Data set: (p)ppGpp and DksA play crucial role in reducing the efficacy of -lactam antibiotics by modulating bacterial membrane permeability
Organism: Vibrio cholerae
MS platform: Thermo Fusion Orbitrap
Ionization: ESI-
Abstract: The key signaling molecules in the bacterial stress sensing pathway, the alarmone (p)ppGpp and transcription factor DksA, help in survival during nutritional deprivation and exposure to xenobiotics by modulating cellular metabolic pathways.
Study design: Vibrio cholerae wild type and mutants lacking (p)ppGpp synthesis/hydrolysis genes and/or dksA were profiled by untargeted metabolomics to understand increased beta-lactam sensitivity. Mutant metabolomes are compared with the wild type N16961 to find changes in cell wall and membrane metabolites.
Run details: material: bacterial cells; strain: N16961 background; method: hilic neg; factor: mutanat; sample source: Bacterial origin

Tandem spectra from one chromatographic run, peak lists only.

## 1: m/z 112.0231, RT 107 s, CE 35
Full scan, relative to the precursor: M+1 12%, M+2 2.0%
mass/charge | 59.0348 | 69.0631 | 84.0267 | 87.0475 | 112.0229
Abund | 15 | 17 | 14 | 15 | 100

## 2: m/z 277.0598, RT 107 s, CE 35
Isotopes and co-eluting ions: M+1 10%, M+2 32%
mass/charge | 53.0900 | 56.7245 | 68.7623 | 75.7672 | 81.5878 | 93.9816 | 112.4980 | 124.7119 | 166.4949 | 173.5391 | 173.5598 | 181.7689 | 242.8903
Abund | 45 | 44 | 41 | 43 | 49 | 37 | 44 | 36 | 43 | 100 | 45 | 40 | 44

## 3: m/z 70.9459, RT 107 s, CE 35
mass/charge | 54.2103 | 55.9658 | 56.9303 | 57.8034 | 58.3543 | 63.6236 | 66.6049
Abund | 66 | 100 | 75 | 71 | 88 | 76 | 81

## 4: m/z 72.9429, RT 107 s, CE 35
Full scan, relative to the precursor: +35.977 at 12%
mass/charge | 50.1429 | 51.9807
Abund | 100 | 97

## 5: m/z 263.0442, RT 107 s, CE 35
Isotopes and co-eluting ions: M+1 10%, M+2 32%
mass/charge | 110.8986 | 111.0194 | 181.7953 | 194.1865 | 213.1242 | 213.9645
Abund | 58 | 100 | 59 | 56 | 62 | 59

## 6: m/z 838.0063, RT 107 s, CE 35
mass/charge | 70.9456 | 72.9426 | 87.9721 | 89.9692 | 123.9488 | 140.9752 | 142.9727 | 193.9789 | 195.9757 | 248.9795 | 354.9851 | 356.9823 | 427.6533 | 435.4882 | 437.4851 | 464.9847 | 481.9887 | 617.2302
Abund | 81 | 75 | 51 | 39 | 40 | 100 | 86 | 49 | 45 | 31 | 37 | 49 | 32 | 32 | 28 | 33 | 43 | 29

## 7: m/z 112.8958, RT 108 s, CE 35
mass/charge | 51.4280 | 52.5311 | 62.4668 | 68.9953 | 88.3820 | 110.8200
Abund | 28 | 31 | 33 | 100 | 27 | 27

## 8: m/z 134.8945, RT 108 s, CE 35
mass/charge | 51.0099 | 59.0134 | 99.9255 | 134.8942
Abund | 2 | 2 | 37 | 100

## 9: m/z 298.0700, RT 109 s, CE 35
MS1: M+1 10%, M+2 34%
mass/charge | 53.7034 | 73.0291 | 82.1596 | 214.5293 | 238.8311 | 274.5821
Abund | 71 | 98 | 78 | 100 | 86 | 77

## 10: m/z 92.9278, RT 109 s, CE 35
mass/charge | 50.7499 | 51.2801 | 53.4440 | 55.7134 | 59.2568 | 64.0350 | 80.9511 | 91.3493 | 92.9275
Abund | 38 | 53 | 46 | 42 | 45 | 49 | 50 | 45 | 100

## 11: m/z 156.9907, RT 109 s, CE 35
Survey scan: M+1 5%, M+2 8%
mass/charge | 58.0613 | 59.0135 | 69.0342 | 147.9278
Abund | 1 | 100 | 3 | 1

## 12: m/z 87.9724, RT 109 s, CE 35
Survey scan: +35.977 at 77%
mass/charge | 51.7236 | 54.8181 | 56.3977 | 57.1466 | 60.5484 | 66.9749 | 74.7108 | 80.6003 | 85.5876
Abund | 88 | 100 | 92 | 93 | 96 | 85 | 90 | 91 | 91

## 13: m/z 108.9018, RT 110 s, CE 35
mass/charge | 66.0031 | 80.9636 | 108.9016
Abund | 19 | 19 | 100

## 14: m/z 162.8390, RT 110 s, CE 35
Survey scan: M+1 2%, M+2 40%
mass/charge | 54.3004 | 63.7053 | 83.8547 | 106.5261 | 125.1933 | 126.8844 | 134.3881 | 152.6216 | 159.0931 | 162.8383
Abund | 10 | 11 | 10 | 11 | 11 | 10 | 10 | 11 | 10 | 100

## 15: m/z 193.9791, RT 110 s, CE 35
mass/charge | 55.9472 | 59.0133 | 59.9809 | 70.9458 | 87.9722 | 112.9321
Abund | 6 | 12 | 7 | 100 | 9 | 6

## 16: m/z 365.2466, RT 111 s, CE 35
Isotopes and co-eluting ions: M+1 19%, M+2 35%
mass/charge | 50.9240 | 108.9015 | 126.0083 | 202.1907 | 342.7875
Abund | 89 | 99 | 90 | 99 | 100

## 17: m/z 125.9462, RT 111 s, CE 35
mass/charge | 54.0482 | 68.9953 | 84.9842 | 94.0862 | 104.0812
Abund | 80 | 100 | 94 | 78 | 73

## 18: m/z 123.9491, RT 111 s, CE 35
mass/charge | 54.9872 | 56.9764 | 58.0376 | 63.0576 | 71.9249 | 73.9094 | 75.8719 | 80.0671 | 81.9112 | 88.0644 | 93.9705 | 98.8770 | 101.8914 | 103.0605 | 106.9455 | 112.0107 | 113.9954 | 117.0063
Abund | 80 | 84 | 81 | 81 | 100 | 84 | 93 | 80 | 85 | 84 | 79 | 79 | 89 | 87 | 78 | 85 | 94 | 78

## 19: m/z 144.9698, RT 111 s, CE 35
mass/charge | 51.0808 | 51.1807 | 57.7903 | 60.3594 | 60.6261 | 62.5328 | 65.5166 | 66.6151 | 138.8220 | 140.7303
Abund | 77 | 81 | 83 | 70 | 86 | 77 | 71 | 74 | 79 | 100

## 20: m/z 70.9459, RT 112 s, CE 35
mass/charge | 57.7641 | 68.6209 | 68.6497 | 68.6709 | 70.9455
Abund | 100 | 89 | 88 | 90 | 88

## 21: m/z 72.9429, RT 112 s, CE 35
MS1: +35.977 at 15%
mass/charge | 52.8639 | 57.0769 | 59.1140 | 65.6319
Abund | 81 | 100 | 88 | 93

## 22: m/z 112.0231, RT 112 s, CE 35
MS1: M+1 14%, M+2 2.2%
mass/charge | 58.9971 | 60.0645 | 112.0231
Abund | 15 | 14 | 100

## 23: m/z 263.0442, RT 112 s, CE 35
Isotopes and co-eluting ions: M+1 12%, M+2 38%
mass/charge | 50.8084 | 54.9479 | 57.5964 | 62.0007 | 62.1833 | 69.8010 | 72.6172 | 84.2372 | 85.2880 | 124.6863 | 128.3896 | 152.2005
Abund | 95 | 85 | 88 | 90 | 90 | 97 | 99 | 95 | 88 | 100 | 95 | 87

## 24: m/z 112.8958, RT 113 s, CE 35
mass/charge | 50.5753 | 57.6747 | 59.5354 | 66.3038 | 68.4399 | 68.9955 | 71.5140 | 72.2318 | 73.7338 | 77.8129 | 101.5621
Abund | 12 | 15 | 12 | 13 | 14 | 100 | 14 | 13 | 13 | 14 | 13

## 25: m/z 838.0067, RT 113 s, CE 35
mass/charge | 70.9458 | 72.9427 | 87.9724 | 89.9692 | 123.9489 | 125.9460 | 140.9754 | 142.9724 | 195.9758 | 197.9725 | 301.9828 | 356.9834 | 409.9856 | 444.6548 | 462.9894 | 463.6559 | 463.9871 | 464.9850
Abund | 100 | 50 | 71 | 57 | 48 | 45 | 97 | 97 | 51 | 33 | 47 | 48 | 49 | 34 | 45 | 39 | 44 | 46

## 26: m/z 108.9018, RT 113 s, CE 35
mass/charge | 57.4975 | 60.3141 | 64.2606 | 101.6896 | 108.9014
Abund | 17 | 16 | 15 | 19 | 100

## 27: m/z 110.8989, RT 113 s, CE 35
mass/charge | 55.9106 | 67.0297 | 68.0137 | 68.9627 | 110.8986
Abund | 20 | 52 | 50 | 26 | 100

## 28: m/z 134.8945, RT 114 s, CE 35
mass/charge | 59.0135 | 92.0248 | 99.9254 | 134.8942
Abund | 3 | 2 | 42 | 100

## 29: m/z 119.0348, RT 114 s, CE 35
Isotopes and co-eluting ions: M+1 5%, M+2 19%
mass/charge | 59.0135
Abund | 100

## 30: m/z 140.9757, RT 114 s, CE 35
mass/charge | 59.0135 | 66.0418 | 70.9456 | 80.0535 | 109.8454 | 112.9043 | 134.1087
Abund | 100 | 8 | 26 | 7 | 7 | 7 | 8

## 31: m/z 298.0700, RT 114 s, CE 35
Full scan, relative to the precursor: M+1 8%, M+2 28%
mass/charge | 52.0024 | 71.0496 | 87.9314 | 113.9624 | 203.8624
Abund | 100 | 90 | 88 | 96 | 97

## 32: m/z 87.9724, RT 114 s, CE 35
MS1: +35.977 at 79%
mass/charge | 51.2637 | 60.6197 | 64.6755 | 66.1383 | 80.5197
Abund | 79 | 76 | 74 | 70 | 100

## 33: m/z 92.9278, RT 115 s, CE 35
mass/charge | 54.5155 | 55.1838 | 59.9040 | 62.6303 | 69.9731 | 73.1634 | 75.6679 | 79.1684 | 92.9275
Abund | 62 | 53 | 56 | 46 | 54 | 50 | 47 | 51 | 100

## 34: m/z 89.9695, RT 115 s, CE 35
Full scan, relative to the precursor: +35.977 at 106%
mass/charge | 64.3927 | 75.5706
Abund | 94 | 100

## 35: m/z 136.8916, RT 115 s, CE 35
mass/charge | 66.0347 | 93.0455 | 99.9253 | 136.8914
Abund | 16 | 100 | 12 | 34

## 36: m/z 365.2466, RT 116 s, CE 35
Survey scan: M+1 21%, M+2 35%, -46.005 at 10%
mass/charge | 142.8474 | 217.2058 | 289.2997 | 351.0196
Abund | 91 | 91 | 100 | 99

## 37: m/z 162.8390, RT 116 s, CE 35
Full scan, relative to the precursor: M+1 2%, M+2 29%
mass/charge | 62.0314 | 70.9567 | 102.8703 | 119.0972 | 162.8382
Abund | 17 | 15 | 13 | 14 | 100

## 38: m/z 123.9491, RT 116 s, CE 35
mass/charge | 55.7819 | 64.1238 | 83.9016 | 99.7910 | 105.6661
Abund | 82 | 96 | 100 | 86 | 86

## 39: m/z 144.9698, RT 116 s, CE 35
mass/charge | 52.1382 | 54.8002 | 58.1810 | 65.0404 | 69.2862 | 114.2845 | 117.6568 | 121.4123
Abund | 72 | 87 | 72 | 81 | 100 | 100 | 82 | 99

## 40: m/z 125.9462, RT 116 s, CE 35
mass/charge | 52.6434 | 55.6562 | 68.9953 | 91.7837 | 104.3359 | 114.4500 | 114.5545
Abund | 35 | 38 | 100 | 39 | 38 | 33 | 31

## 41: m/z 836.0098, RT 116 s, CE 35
mass/charge | 70.9457 | 72.9426 | 87.9721 | 89.9693 | 123.9487 | 125.9460 | 140.9754 | 142.9724 | 193.9785 | 195.9753 | 355.9841 | 356.9821 | 436.4877 | 444.6562 | 460.9922 | 461.6563 | 462.9887 | 498.3247
Abund | 74 | 49 | 54 | 25 | 51 | 38 | 90 | 100 | 46 | 56 | 42 | 32 | 23 | 24 | 33 | 23 | 43 | 31

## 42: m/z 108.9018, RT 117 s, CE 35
mass/charge | 53.3300 | 61.3435 | 103.2851 | 108.9017
Abund | 17 | 16 | 18 | 100

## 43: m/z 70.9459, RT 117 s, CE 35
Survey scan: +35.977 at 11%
mass/charge | 52.3020 | 55.3401 | 62.8303
Abund | 100 | 82 | 98

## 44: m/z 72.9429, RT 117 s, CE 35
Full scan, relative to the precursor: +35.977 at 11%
mass/charge | 68.8692
Abund | 100

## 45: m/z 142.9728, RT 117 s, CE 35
mass/charge | 54.0447 | 70.9457 | 71.0384 | 72.9427 | 96.0667
Abund | 21 | 44 | 21 | 100 | 24

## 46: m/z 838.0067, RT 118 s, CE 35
mass/charge | 70.9457 | 72.9427 | 87.9723 | 89.9693 | 123.9487 | 125.9460 | 140.9753 | 142.9725 | 193.9787 | 195.9758 | 356.9819 | 408.9870 | 409.9853 | 436.4876 | 445.9869 | 462.9887 | 463.6540 | 480.6570
Abund | 100 | 48 | 69 | 58 | 44 | 56 | 84 | 91 | 32 | 57 | 43 | 34 | 68 | 42 | 42 | 49 | 32 | 51

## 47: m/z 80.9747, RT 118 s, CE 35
mass/charge | 57.9701 | 58.8360 | 62.7375 | 63.7360
Abund | 87 | 70 | 100 | 76

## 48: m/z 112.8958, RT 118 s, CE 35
mass/charge | 52.5585 | 54.2627 | 59.5882 | 65.2181 | 68.9954 | 74.6140 | 76.3149 | 78.4844 | 80.7458 | 84.2331 | 93.1129
Abund | 11 | 10 | 10 | 11 | 100 | 10 | 14 | 10 | 11 | 13 | 10

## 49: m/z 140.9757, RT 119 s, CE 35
mass/charge | 58.8295 | 59.0135 | 66.6226 | 69.6911 | 70.9455 | 72.8413 | 88.4449 | 91.1358 | 113.0273 | 114.2009
Abund | 11 | 100 | 11 | 9 | 43 | 10 | 11 | 10 | 12 | 11

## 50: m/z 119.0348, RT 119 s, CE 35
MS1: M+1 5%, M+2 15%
mass/charge | 59.0135
Abund | 100

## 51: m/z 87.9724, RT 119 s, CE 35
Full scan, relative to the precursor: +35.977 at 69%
mass/charge | 61.2701 | 61.4784 | 63.2454 | 66.1386 | 69.3960 | 71.6646
Abund | 95 | 91 | 95 | 100 | 84 | 79

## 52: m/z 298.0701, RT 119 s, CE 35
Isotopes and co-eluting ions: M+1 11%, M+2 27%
mass/charge | 64.0443 | 76.0333 | 84.8727 | 89.9114 | 168.8357 | 172.9526 | 289.2766
Abund | 86 | 100 | 71 | 79 | 83 | 77 | 90

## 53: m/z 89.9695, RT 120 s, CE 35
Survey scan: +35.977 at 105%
mass/charge | 51.8583 | 53.3761 | 55.2949 | 55.2965 | 55.4767 | 57.5915 | 59.0522 | 59.0773 | 62.1821 | 68.6287 | 72.5881 | 85.1562
Abund | 89 | 90 | 78 | 97 | 92 | 82 | 81 | 88 | 84 | 76 | 100 | 93

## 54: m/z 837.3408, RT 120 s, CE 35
mass/charge | 70.9457 | 72.9427 | 87.9723 | 89.9691 | 123.9489 | 125.9460 | 140.9753 | 142.9724 | 193.9785 | 195.9754 | 356.9819 | 357.9811 | 407.9887 | 409.9853 | 428.3181 | 444.6539 | 445.3228 | 462.9896
Abund | 100 | 53 | 86 | 45 | 48 | 48 | 89 | 71 | 40 | 35 | 36 | 29 | 36 | 46 | 30 | 30 | 36 | 47

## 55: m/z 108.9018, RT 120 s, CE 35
mass/charge | 52.2878 | 54.1842 | 54.3045 | 56.9707 | 68.8517 | 75.3011 | 77.1963 | 87.4830 | 92.6386 | 108.9017
Abund | 16 | 17 | 16 | 18 | 18 | 16 | 17 | 18 | 16 | 100

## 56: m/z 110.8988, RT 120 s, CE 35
mass/charge | 50.6443 | 65.4325 | 80.5480 | 83.3909 | 87.8404 | 92.2090 | 110.8985
Abund | 18 | 19 | 18 | 19 | 16 | 16 | 100

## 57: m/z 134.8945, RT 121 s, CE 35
mass/charge | 61.9262 | 62.9046 | 77.0822 | 92.0255 | 99.9254 | 134.8942
Abund | 3 | 3 | 3 | 3 | 51 | 100

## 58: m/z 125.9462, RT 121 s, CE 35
mass/charge | 50.1827 | 52.7265 | 55.2942 | 65.3989 | 68.9953 | 76.4446 | 85.4832 | 93.6483 | 94.4326 | 116.5434
Abund | 44 | 46 | 42 | 45 | 100 | 54 | 46 | 44 | 46 | 50

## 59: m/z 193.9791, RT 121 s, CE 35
mass/charge | 69.0937 | 70.9457 | 79.9714 | 86.9765 | 87.9721 | 103.9212 | 186.1850
Abund | 5 | 100 | 4 | 4 | 22 | 5 | 5

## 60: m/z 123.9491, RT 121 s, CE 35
mass/charge | 54.3685 | 54.3952 | 63.1433 | 69.6387 | 75.5300 | 105.6221
Abund | 83 | 78 | 77 | 75 | 73 | 100
